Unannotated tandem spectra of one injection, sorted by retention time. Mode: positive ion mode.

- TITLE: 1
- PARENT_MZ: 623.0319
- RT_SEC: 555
# MZ	RelativeIntensity
331.954	0.11
393.973	0.25
413.977	0.18
415.971	0.12
455.987	0.21
475.993	0.24
477.990	0.37
540.006	1.00
558.015	0.29
623.032	0.76

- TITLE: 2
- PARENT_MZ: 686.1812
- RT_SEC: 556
# MZ	RelativeIntensity
223.064	0.78
225.043	0.48
285.010	0.24
299.062	1.00
300.063	0.21
355.069	0.84
356.070	0.25
357.068	0.16
359.029	0.22
429.088	0.16

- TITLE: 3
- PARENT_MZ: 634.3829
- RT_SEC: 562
# MZ	RelativeIntensity
234.939	0.20
235.940	0.03
252.950	1.00
253.949	0.12
254.948	0.12
276.986	0.11
277.986	0.02
294.996	0.03

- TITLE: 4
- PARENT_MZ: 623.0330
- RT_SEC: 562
# MZ	RelativeIntensity
393.971	0.32
415.976	0.15
455.986	0.16
457.980	0.14
475.993	0.33
477.988	0.48
540.005	1.00
541.006	0.26
558.014	0.35
623.031	0.95

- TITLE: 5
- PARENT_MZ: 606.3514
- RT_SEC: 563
# MZ	RelativeIntensity
145.104	0.02
234.941	0.19
236.938	0.04
239.093	0.02
252.951	1.00
253.951	0.20
254.954	0.10
276.987	0.09
277.987	0.03

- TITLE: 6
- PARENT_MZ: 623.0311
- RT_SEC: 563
# MZ	RelativeIntensity
289.945	0.11
393.971	0.26
413.976	0.17
455.988	0.14
475.995	0.24
477.989	0.32
540.006	1.00
541.011	0.11
558.012	0.40
623.031	0.99

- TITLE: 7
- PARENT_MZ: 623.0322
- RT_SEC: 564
# MZ	RelativeIntensity
393.969	0.30
413.971	0.17
415.975	0.12
455.991	0.23
475.993	0.23
477.989	0.39
540.004	1.00
541.007	0.16
558.016	0.30
623.032	0.79

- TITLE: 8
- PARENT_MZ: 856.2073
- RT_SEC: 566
# MZ	RelativeIntensity
299.063	0.12
301.060	0.09
355.070	0.22
356.071	0.18
357.068	0.24
358.068	0.10
359.029	0.08
361.027	0.10
373.097	0.08
856.207	1.00

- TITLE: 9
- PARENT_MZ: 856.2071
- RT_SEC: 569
# MZ	RelativeIntensity
223.063	0.15
285.011	0.17
299.060	0.18
300.062	0.14
355.070	0.37
356.071	0.27
357.071	0.35
360.030	0.16
361.026	0.20
856.205	1.00

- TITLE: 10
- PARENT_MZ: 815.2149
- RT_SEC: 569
# MZ	RelativeIntensity
167.057	0.59
221.084	0.21
239.094	0.72
240.094	0.20
285.008	0.33
299.061	0.92
355.071	1.00
356.072	0.40
359.032	0.54
415.033	0.20

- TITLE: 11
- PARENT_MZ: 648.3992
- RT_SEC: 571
# MZ	RelativeIntensity
234.940	0.18
235.943	0.03
236.939	0.03
252.950	1.00
253.950	0.22
254.948	0.08
276.988	0.04
291.004	0.03
292.997	0.02
645.508	0.04

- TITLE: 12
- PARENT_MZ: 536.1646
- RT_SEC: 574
# MZ	RelativeIntensity
167.056	0.41
225.043	0.11
239.095	0.12
281.051	0.12
299.061	1.00
300.062	0.26
301.060	0.13
344.976	0.22
359.029	0.10
415.037	0.10

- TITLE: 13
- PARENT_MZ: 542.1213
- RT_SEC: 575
# MZ	RelativeIntensity
167.055	0.03
168.056	0.02
283.052	0.01
299.059	0.03
300.062	0.03
301.060	0.05
302.061	0.03
303.060	0.03
346.975	0.02
542.121	1.00

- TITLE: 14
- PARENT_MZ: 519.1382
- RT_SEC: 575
# MZ	RelativeIntensity
149.045	0.10
167.056	0.47
225.045	0.15
239.094	0.12
281.050	0.14
283.033	0.11
299.062	1.00
300.063	0.21
301.059	0.11
344.975	0.26

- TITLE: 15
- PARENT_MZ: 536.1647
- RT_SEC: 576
# MZ	RelativeIntensity
167.055	0.40
225.043	0.11
239.095	0.12
281.050	0.14
299.061	1.00
300.062	0.24
301.061	0.12
344.976	0.21
359.028	0.11
415.035	0.12

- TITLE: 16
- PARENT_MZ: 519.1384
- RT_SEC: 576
# MZ	RelativeIntensity
149.045	0.11
167.056	0.48
225.043	0.14
239.096	0.12
281.052	0.12
283.032	0.12
299.062	1.00
300.062	0.23
301.060	0.12
344.978	0.23

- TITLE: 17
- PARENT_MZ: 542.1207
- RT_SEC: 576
# MZ	RelativeIntensity
167.055	0.05
169.053	0.03
299.059	0.03
300.061	0.04
301.058	0.06
302.058	0.05
303.056	0.03
346.973	0.02
418.033	0.02
542.122	1.00

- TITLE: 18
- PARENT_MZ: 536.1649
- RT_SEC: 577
# MZ	RelativeIntensity
167.055	0.39
225.043	0.11
239.096	0.15
281.051	0.15
299.062	1.00
300.062	0.24
301.059	0.15
344.976	0.20
359.028	0.12
415.035	0.13

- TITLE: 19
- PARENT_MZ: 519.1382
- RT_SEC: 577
# MZ	RelativeIntensity
167.055	0.50
168.058	0.08
225.043	0.13
239.096	0.10
281.051	0.12
283.033	0.14
299.061	1.00
300.064	0.17
301.059	0.11
344.977	0.20

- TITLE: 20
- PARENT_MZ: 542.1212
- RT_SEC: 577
# MZ	RelativeIntensity
167.053	0.03
169.054	0.03
284.052	0.02
299.064	0.05
300.061	0.10
301.060	0.09
302.061	0.10
303.059	0.04
346.983	0.03
542.121	1.00

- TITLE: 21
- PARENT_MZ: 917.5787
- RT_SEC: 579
# MZ	RelativeIntensity
551.267	1.00
552.267	0.76
553.273	0.50
579.264	0.14
607.249	0.14
639.281	0.68
640.280	0.31
641.291	0.15
830.583	0.21
917.573	0.34

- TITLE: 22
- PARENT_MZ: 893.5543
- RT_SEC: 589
# MZ	RelativeIntensity
167.056	0.02
539.241	1.00
540.243	0.36
541.247	0.06
583.235	0.03
614.244	0.02
615.257	0.17
616.261	0.07
893.551	0.17

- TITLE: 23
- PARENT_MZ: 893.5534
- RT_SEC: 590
# MZ	RelativeIntensity
539.241	1.00
540.244	0.33
541.247	0.08
583.232	0.02
614.251	0.03
615.256	0.16
616.256	0.07
893.551	0.12

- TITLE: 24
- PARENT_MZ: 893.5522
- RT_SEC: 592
# MZ	RelativeIntensity
539.241	1.00
540.243	0.36
541.247	0.06
583.227	0.02
614.247	0.03
615.257	0.14
616.258	0.05
893.552	0.12

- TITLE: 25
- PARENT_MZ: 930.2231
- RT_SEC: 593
# MZ	RelativeIntensity
299.062	0.27
355.068	0.54
356.070	0.41
357.067	0.53
359.028	0.23
361.026	0.23
371.101	0.18
373.098	0.19
431.086	0.18
930.223	1.00

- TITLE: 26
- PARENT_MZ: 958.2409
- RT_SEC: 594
# MZ	RelativeIntensity
167.056	1.00
239.093	0.67
299.060	0.53
355.072	0.54
356.068	0.41
608.986	0.48
609.987	0.43
610.984	0.70
802.122	0.45
820.134	0.41

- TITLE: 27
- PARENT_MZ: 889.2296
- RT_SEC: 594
# MZ	RelativeIntensity
167.054	0.45
225.043	0.34
239.095	0.89
299.061	0.59
355.069	0.84
356.070	0.26
359.027	0.92
360.029	0.33
429.087	0.37
539.238	1.00

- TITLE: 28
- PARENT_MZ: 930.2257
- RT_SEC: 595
# MZ	RelativeIntensity
299.061	0.33
355.068	0.55
356.070	0.53
357.067	0.56
358.068	0.24
359.028	0.31
361.024	0.27
371.099	0.24
373.094	0.23
930.224	1.00

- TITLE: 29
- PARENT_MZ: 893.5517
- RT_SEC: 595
# MZ	RelativeIntensity
239.094	0.05
299.059	0.05
355.070	0.04
359.028	0.05
539.240	1.00
540.244	0.35
541.249	0.05
615.254	0.16
616.256	0.06
893.554	0.12

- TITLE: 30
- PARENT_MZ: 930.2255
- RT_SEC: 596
# MZ	RelativeIntensity
223.064	0.29
300.059	0.31
355.071	0.91
356.069	0.62
357.067	0.92
358.066	0.29
359.027	0.49
360.028	0.33
361.028	0.36
930.220	1.00

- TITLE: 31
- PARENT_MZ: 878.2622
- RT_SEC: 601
# MZ	RelativeIntensity
167.059	0.19
239.096	1.00
299.059	0.38
355.071	0.24
359.030	0.20
415.045	0.18
475.001	0.19
549.022	0.17
594.272	0.20
595.278	0.21

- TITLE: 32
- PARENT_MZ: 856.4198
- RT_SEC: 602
# MZ	RelativeIntensity
300.065	0.22
372.884	1.00
390.888	0.73
396.921	0.76
397.921	0.28
414.933	0.94
415.929	0.27
438.963	0.31
456.977	0.49
499.022	0.25

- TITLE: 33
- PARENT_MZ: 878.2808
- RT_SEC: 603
# MZ	RelativeIntensity
167.054	0.90
225.044	0.33
239.095	1.00
299.063	0.41
415.036	0.34
460.950	0.20
475.001	0.28
478.960	0.30
549.025	0.28
637.093	0.32

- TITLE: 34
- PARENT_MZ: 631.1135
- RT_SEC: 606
# MZ	RelativeIntensity
145.109	0.06
153.072	0.08
159.125	0.07
169.100	0.07
189.177	0.07
221.194	0.06
253.203	0.06
405.344	0.11
629.353	0.07
631.113	1.00

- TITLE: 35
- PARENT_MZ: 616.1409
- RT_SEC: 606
# MZ	RelativeIntensity
167.056	0.43
239.095	0.63
240.096	0.47
241.093	0.52
287.008	0.47
301.059	0.58
356.071	0.49
357.069	1.00
358.068	0.79
616.139	0.95

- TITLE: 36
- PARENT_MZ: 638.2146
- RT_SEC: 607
# MZ	RelativeIntensity
221.082	0.26
225.035	0.25
239.094	0.74
281.052	0.24
285.011	0.69
299.060	0.96
355.072	1.00
356.071	0.48
357.064	0.22
418.992	0.31

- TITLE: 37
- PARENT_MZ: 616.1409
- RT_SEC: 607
# MZ	RelativeIntensity
167.055	0.48
239.095	0.55
240.096	0.48
241.092	0.54
287.007	0.55
301.060	0.65
356.069	0.58
357.068	0.92
358.068	0.78
616.140	1.00

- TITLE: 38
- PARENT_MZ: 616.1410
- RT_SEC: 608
# MZ	RelativeIntensity
167.055	0.35
239.095	0.45
240.097	0.35
241.094	0.47
287.008	0.49
301.061	0.51
356.071	0.43
357.069	1.00
358.068	0.65
616.141	0.61

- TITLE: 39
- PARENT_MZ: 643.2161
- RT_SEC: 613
# MZ	RelativeIntensity
181.125	0.05
196.067	0.05
225.044	0.04
237.079	1.00
238.077	0.34
239.078	0.12
242.063	0.04
267.078	0.04
299.054	0.05
300.081	0.05

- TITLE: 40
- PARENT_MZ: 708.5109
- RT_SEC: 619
# MZ	RelativeIntensity
411.359	0.06
439.202	0.21
495.265	0.75
496.267	0.32
551.329	1.00
552.333	0.29
607.388	0.51
608.396	0.16
663.456	0.26
664.456	0.15

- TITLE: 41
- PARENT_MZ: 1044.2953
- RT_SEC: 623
# MZ	RelativeIntensity
167.056	0.60
221.084	0.19
239.095	1.00
240.095	0.24
299.063	0.37
534.969	0.24
668.951	0.19
683.008	0.19
684.013	0.19
771.080	0.23

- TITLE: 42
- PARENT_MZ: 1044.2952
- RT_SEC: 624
# MZ	RelativeIntensity
167.055	0.76
225.040	0.24
239.096	1.00
240.094	0.33
299.065	0.36
478.965	0.28
549.020	0.24
608.991	0.35
668.960	0.33
683.011	0.22

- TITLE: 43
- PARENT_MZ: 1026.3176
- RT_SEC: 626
# MZ	RelativeIntensity
299.063	0.44
355.071	0.54
359.023	0.37
371.100	0.51
429.087	0.38
467.102	0.28
541.119	1.00
542.126	0.63
543.116	0.36
615.143	0.35

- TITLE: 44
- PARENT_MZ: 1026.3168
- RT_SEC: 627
# MZ	RelativeIntensity
299.060	0.37
355.070	0.81
356.069	0.35
359.028	0.26
371.100	0.44
429.089	0.42
467.103	0.28
541.117	1.00
542.121	0.54
543.120	0.41

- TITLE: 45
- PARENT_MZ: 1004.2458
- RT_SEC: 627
# MZ	RelativeIntensity
299.062	0.41
355.069	1.00
356.070	0.67
357.068	0.69
359.028	0.35
371.100	0.41
372.101	0.30
373.097	0.35
431.086	0.30
1004.243	0.82

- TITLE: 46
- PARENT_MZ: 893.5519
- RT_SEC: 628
# MZ	RelativeIntensity
539.242	1.00
540.244	0.32
541.245	0.06
542.240	0.03
583.237	0.05
614.240	0.03
615.256	0.34
616.269	0.13
617.261	0.04
893.552	0.24

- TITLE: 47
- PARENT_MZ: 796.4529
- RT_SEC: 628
# MZ	RelativeIntensity
294.905	1.00
295.904	0.15
296.903	0.16
312.920	0.23
336.953	0.45
354.965	0.44
379.001	0.45
380.000	0.17
397.011	0.31
439.057	0.21

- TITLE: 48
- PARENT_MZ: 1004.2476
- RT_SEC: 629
# MZ	RelativeIntensity
299.063	0.53
355.069	1.00
356.071	0.70
357.068	0.75
359.029	0.47
361.027	0.33
371.102	0.38
373.095	0.41
431.087	0.29
1004.245	0.69

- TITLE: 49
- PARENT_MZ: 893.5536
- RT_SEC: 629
# MZ	RelativeIntensity
539.241	1.00
540.243	0.36
541.245	0.08
555.234	0.02
583.230	0.05
584.234	0.03
614.250	0.04
615.258	0.35
616.263	0.11
893.553	0.27

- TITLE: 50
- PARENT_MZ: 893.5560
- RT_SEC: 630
# MZ	RelativeIntensity
539.241	1.00
540.246	0.42
541.246	0.09
583.232	0.06
614.255	0.03
615.259	0.34
616.260	0.15
617.264	0.04
893.557	0.31

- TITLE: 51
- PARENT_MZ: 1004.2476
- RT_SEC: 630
# MZ	RelativeIntensity
299.063	0.48
355.069	0.94
356.071	0.81
357.069	0.96
359.028	1.00
361.027	0.43
371.099	0.55
373.097	0.49
429.086	0.44
1004.251	0.86

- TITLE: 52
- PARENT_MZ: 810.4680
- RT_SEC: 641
# MZ	RelativeIntensity
294.906	1.00
295.905	0.34
336.952	0.41
354.964	0.25
368.980	0.54
378.998	0.38
380.003	0.23
393.017	0.19
397.011	0.21
453.070	0.28

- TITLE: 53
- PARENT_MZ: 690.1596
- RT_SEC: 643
# MZ	RelativeIntensity
167.056	0.38
239.095	0.44
241.093	0.36
357.068	0.40
359.028	0.50
360.029	0.59
361.027	1.00
362.026	0.56
432.086	0.38
690.158	0.69

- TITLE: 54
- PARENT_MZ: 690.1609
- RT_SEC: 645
# MZ	RelativeIntensity
167.055	0.39
239.096	0.47
241.091	0.41
357.068	0.37
359.028	0.52
360.028	0.64
361.026	1.00
362.026	0.58
432.088	0.35
690.158	0.56

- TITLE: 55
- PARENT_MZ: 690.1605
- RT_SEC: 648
# MZ	RelativeIntensity
167.055	0.43
225.042	0.45
239.095	0.55
240.096	0.35
359.030	0.36
360.029	0.57
361.026	1.00
362.026	0.63
431.084	0.37
690.160	0.43

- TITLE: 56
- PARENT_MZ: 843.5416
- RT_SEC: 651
# MZ	RelativeIntensity
119.083	0.03
503.243	0.67
504.248	0.26
505.245	0.04
521.249	0.16
522.271	0.06
565.243	1.00
566.244	0.41
567.254	0.04
843.538	0.09

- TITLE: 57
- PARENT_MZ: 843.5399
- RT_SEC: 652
# MZ	RelativeIntensity
146.936	0.04
503.243	0.77
504.250	0.32
505.244	0.03
521.251	0.12
522.260	0.05
565.244	1.00
566.247	0.45
567.253	0.11
843.536	0.07

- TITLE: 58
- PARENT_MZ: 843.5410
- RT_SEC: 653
# MZ	RelativeIntensity
135.037	0.03
492.209	0.02
503.244	0.63
504.251	0.13
521.256	0.06
522.264	0.08
564.233	0.05
565.244	1.00
566.245	0.37
567.247	0.08

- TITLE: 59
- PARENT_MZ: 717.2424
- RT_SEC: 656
# MZ	RelativeIntensity
167.053	0.02
223.062	0.02
227.042	0.03
237.078	1.00
238.079	0.29
239.077	0.13
240.079	0.05
299.060	0.04
311.099	0.04

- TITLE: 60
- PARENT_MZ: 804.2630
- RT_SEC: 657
# MZ	RelativeIntensity
181.073	0.03
237.079	1.00
238.080	0.18
239.076	0.11
311.099	0.08

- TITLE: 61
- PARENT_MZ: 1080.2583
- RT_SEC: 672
# MZ	RelativeIntensity
299.063	0.32
355.069	0.55
356.073	0.38
357.068	0.61
358.069	0.30
372.102	0.28
373.099	0.46
1077.259	0.74
1078.260	1.00
1080.258	0.47

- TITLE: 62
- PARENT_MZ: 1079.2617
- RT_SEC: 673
# MZ	RelativeIntensity
299.062	0.63
355.069	1.00
356.069	0.68
357.069	0.82
359.030	0.41
371.102	0.48
373.096	0.46
431.086	0.42
1077.269	0.61
1079.261	0.75

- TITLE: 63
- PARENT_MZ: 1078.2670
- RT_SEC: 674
# MZ	RelativeIntensity
223.065	0.30
299.063	0.51
355.072	1.00
356.069	0.65
357.067	0.74
359.029	0.33
371.103	0.34
373.101	0.48
429.090	0.39
430.086	0.30

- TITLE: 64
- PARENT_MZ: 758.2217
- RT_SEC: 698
# MZ	RelativeIntensity
167.055	0.37
225.042	0.28
239.095	0.40
299.061	1.00
300.062	0.23
355.070	0.25
359.028	0.52
360.029	0.17
415.037	0.28
429.088	0.19

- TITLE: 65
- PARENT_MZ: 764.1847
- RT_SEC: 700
# MZ	RelativeIntensity
167.056	0.57
225.044	0.33
239.095	0.56
299.062	1.00
300.063	0.68
301.060	0.88
359.029	0.45
360.029	0.41
361.026	0.68
764.176	0.84

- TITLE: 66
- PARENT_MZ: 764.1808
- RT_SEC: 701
# MZ	RelativeIntensity
167.055	0.66
225.044	0.36
239.096	0.59
299.061	1.00
300.062	0.67
301.060	0.91
359.028	0.46
360.030	0.43
361.026	0.60
764.178	0.68

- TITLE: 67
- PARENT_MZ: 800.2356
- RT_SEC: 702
# MZ	RelativeIntensity
167.056	0.36
225.042	0.27
239.095	0.39
299.062	1.00
300.063	0.23
301.060	0.13
355.070	0.16
359.028	0.47
360.028	0.18
415.036	0.22

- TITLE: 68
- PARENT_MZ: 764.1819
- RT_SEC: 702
# MZ	RelativeIntensity
167.056	0.75
225.043	0.38
239.095	0.65
299.062	1.00
300.063	0.61
301.061	0.92
302.060	0.37
359.030	0.40
361.027	0.57
764.176	0.76

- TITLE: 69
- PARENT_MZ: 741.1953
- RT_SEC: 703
# MZ	RelativeIntensity
167.057	0.61
225.044	0.36
239.093	0.45
240.095	0.25
281.050	0.23
299.061	1.00
300.064	0.39
301.061	0.36
359.030	0.58
360.026	0.21

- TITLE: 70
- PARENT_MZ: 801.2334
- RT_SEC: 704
# MZ	RelativeIntensity
167.055	0.33
239.096	0.44
281.050	0.14
299.060	1.00
300.060	0.20
355.071	0.13
359.030	0.53
360.031	0.15
415.037	0.15
429.085	0.13

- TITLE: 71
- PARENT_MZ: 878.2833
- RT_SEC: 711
# MZ	RelativeIntensity
182.071	0.02
237.080	1.00
238.080	0.21
239.077	0.12
240.076	0.02
311.102	0.07

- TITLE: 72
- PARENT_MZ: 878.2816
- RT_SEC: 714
# MZ	RelativeIntensity
181.069	0.04
237.079	1.00
238.080	0.21
239.077	0.12
311.097	0.07

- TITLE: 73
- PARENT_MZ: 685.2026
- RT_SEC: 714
# MZ	RelativeIntensity
167.055	0.33
225.043	0.35
239.094	0.34
285.007	0.23
299.063	0.28
355.070	0.48
359.026	1.00
360.031	0.25
429.090	0.29
430.088	0.19

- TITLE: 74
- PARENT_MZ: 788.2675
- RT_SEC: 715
# MZ	RelativeIntensity
225.043	0.04
237.079	1.00
238.082	0.24
239.079	0.11
311.098	0.04
359.032	0.02
719.583	0.06
719.634	0.02
720.588	0.06
721.614	0.03

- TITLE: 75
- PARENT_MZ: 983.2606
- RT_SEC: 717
# MZ	RelativeIntensity
223.063	0.41
285.007	0.40
299.061	0.69
355.071	1.00
356.071	0.41
357.069	0.36
359.032	0.44
371.102	0.63
429.087	0.44
445.118	0.24

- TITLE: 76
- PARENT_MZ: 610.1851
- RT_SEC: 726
# MZ	RelativeIntensity
167.055	0.31
239.094	0.92
285.012	0.42
286.011	0.24
299.060	0.88
303.024	0.22
344.976	0.16
355.069	1.00
356.070	0.36
418.996	0.41

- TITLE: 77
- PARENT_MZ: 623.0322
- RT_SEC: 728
# MZ	RelativeIntensity
351.956	0.14
393.977	0.15
413.973	0.18
416.974	0.09
455.982	0.11
475.995	0.16
477.993	0.32
540.006	0.83
558.010	0.21
623.035	1.00

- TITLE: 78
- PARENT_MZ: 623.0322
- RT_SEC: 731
# MZ	RelativeIntensity
331.952	0.12
393.970	0.28
413.981	0.16
455.988	0.22
475.994	0.24
477.989	0.42
540.010	0.73
541.008	0.11
558.018	0.31
623.033	1.00

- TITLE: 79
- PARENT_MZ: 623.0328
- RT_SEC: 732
# MZ	RelativeIntensity
289.942	0.08
393.968	0.18
415.976	0.14
455.985	0.19
475.997	0.18
477.988	0.43
540.006	1.00
541.010	0.09
558.020	0.36
623.030	0.94

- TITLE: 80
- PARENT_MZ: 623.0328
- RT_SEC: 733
# MZ	RelativeIntensity
331.954	0.19
351.961	0.16
393.972	0.23
415.973	0.22
455.986	0.22
475.990	0.21
477.991	0.38
540.003	1.00
558.018	0.24
623.030	0.75

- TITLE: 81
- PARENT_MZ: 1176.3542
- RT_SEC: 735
# MZ	RelativeIntensity
158.966	0.22
165.078	0.12
226.953	1.00
299.065	0.10
362.928	0.28
430.913	0.51
498.897	0.24
566.878	0.20
634.882	0.16
770.848	0.11

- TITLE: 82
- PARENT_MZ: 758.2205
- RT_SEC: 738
# MZ	RelativeIntensity
167.056	0.37
225.043	0.23
239.095	0.51
281.051	0.20
299.061	1.00
300.062	0.26
355.068	0.26
359.028	0.52
360.029	0.19
415.035	0.22

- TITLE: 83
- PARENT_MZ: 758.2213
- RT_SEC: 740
# MZ	RelativeIntensity
167.056	0.38
225.043	0.26
239.095	0.52
299.061	1.00
300.064	0.28
301.061	0.18
355.069	0.23
359.029	0.54
415.036	0.21
429.090	0.21

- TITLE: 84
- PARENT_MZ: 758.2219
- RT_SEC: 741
# MZ	RelativeIntensity
167.055	0.39
225.043	0.29
239.095	0.44
299.062	1.00
300.062	0.23
355.069	0.25
359.029	0.59
360.030	0.17
415.037	0.25
429.088	0.18

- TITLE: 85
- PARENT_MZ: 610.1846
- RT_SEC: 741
# MZ	RelativeIntensity
167.057	0.45
239.096	0.76
285.011	0.63
299.063	0.61
303.020	0.22
355.070	1.00
356.073	0.28
357.071	0.18
418.994	0.20
419.998	0.16

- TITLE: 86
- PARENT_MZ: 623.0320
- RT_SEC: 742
# MZ	RelativeIntensity
393.970	0.25
413.976	0.21
415.973	0.14
455.986	0.20
475.994	0.25
477.991	0.34
540.005	1.00
541.011	0.12
558.016	0.33
623.033	0.84

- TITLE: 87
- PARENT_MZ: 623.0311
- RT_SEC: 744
# MZ	RelativeIntensity
393.971	0.28
413.977	0.18
415.972	0.14
455.987	0.25
475.995	0.21
477.989	0.39
540.006	1.00
541.008	0.14
558.016	0.31
623.032	0.93

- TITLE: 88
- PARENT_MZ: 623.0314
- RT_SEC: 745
# MZ	RelativeIntensity
331.955	0.15
393.971	0.21
413.977	0.14
415.972	0.13
455.986	0.19
475.993	0.21
477.989	0.34
540.006	1.00
558.015	0.36
623.032	0.97

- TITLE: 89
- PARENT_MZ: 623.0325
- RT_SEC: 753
# MZ	RelativeIntensity
331.954	0.12
393.971	0.23
413.976	0.14
415.972	0.15
455.986	0.21
475.993	0.24
477.989	0.41
540.006	1.00
558.017	0.34
623.032	0.88

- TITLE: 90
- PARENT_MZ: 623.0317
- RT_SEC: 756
# MZ	RelativeIntensity
331.954	0.14
393.970	0.26
413.976	0.18
415.973	0.14
455.987	0.23
475.994	0.23
477.989	0.39
540.005	1.00
558.017	0.34
623.032	0.94

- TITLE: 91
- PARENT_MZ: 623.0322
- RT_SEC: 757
# MZ	RelativeIntensity
393.969	0.25
413.979	0.13
415.972	0.13
455.987	0.21
475.993	0.24
477.989	0.41
540.005	1.00
541.009	0.11
558.016	0.33
623.031	0.99

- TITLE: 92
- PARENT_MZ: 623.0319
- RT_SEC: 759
# MZ	RelativeIntensity
393.969	0.24
413.976	0.13
415.971	0.14
455.986	0.22
475.993	0.25
477.989	0.39
540.006	1.00
541.008	0.11
558.018	0.34
623.031	0.97

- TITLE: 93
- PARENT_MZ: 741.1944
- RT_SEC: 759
# MZ	RelativeIntensity
167.055	0.45
239.095	0.37
281.050	0.18
299.061	1.00
300.062	0.27
301.058	0.16
344.972	0.17
359.027	0.59
360.032	0.18
415.033	0.15

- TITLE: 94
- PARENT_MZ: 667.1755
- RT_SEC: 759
# MZ	RelativeIntensity
167.055	0.08
225.043	0.11
239.097	0.06
285.010	0.06
299.060	0.06
355.066	0.06
359.027	0.27
540.004	0.07
622.028	1.00
623.030	0.13

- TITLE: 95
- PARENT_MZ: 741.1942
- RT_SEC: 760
# MZ	RelativeIntensity
167.056	0.33
225.044	0.19
239.094	0.34
281.051	0.12
299.062	1.00
300.061	0.21
355.069	0.11
359.027	0.47
360.030	0.17
415.033	0.22

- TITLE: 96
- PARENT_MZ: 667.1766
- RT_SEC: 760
# MZ	RelativeIntensity
167.056	0.11
225.043	0.11
239.094	0.18
285.008	0.11
299.061	0.06
355.070	0.07
359.029	0.28
360.029	0.14
622.030	1.00
623.032	0.18

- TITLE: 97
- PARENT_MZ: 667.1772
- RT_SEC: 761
# MZ	RelativeIntensity
167.057	0.11
225.042	0.13
239.092	0.19
285.011	0.10
355.068	0.14
359.027	0.39
360.028	0.10
540.008	0.12
622.029	1.00
623.036	0.17

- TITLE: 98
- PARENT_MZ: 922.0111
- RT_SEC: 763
# MZ	RelativeIntensity
162.110	0.07
222.030	0.07
268.873	0.07
298.982	0.07
492.024	0.07
622.027	0.30
677.968	0.07
705.989	0.10
784.772	0.07
922.013	1.00

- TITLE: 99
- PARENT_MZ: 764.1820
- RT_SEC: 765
# MZ	RelativeIntensity
167.056	0.55
225.042	0.60
239.094	0.44
299.062	1.00
300.066	0.57
301.059	0.83
361.028	0.46
695.971	0.50
721.950	0.45
764.177	0.76

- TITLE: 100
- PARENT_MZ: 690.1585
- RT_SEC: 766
# MZ	RelativeIntensity
167.055	0.40
239.093	0.46
240.093	0.44
357.069	0.40
359.029	0.78
360.027	0.91
361.029	0.83
540.004	0.48
602.026	0.65
690.156	1.00

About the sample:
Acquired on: maXis
Run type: blank
Method: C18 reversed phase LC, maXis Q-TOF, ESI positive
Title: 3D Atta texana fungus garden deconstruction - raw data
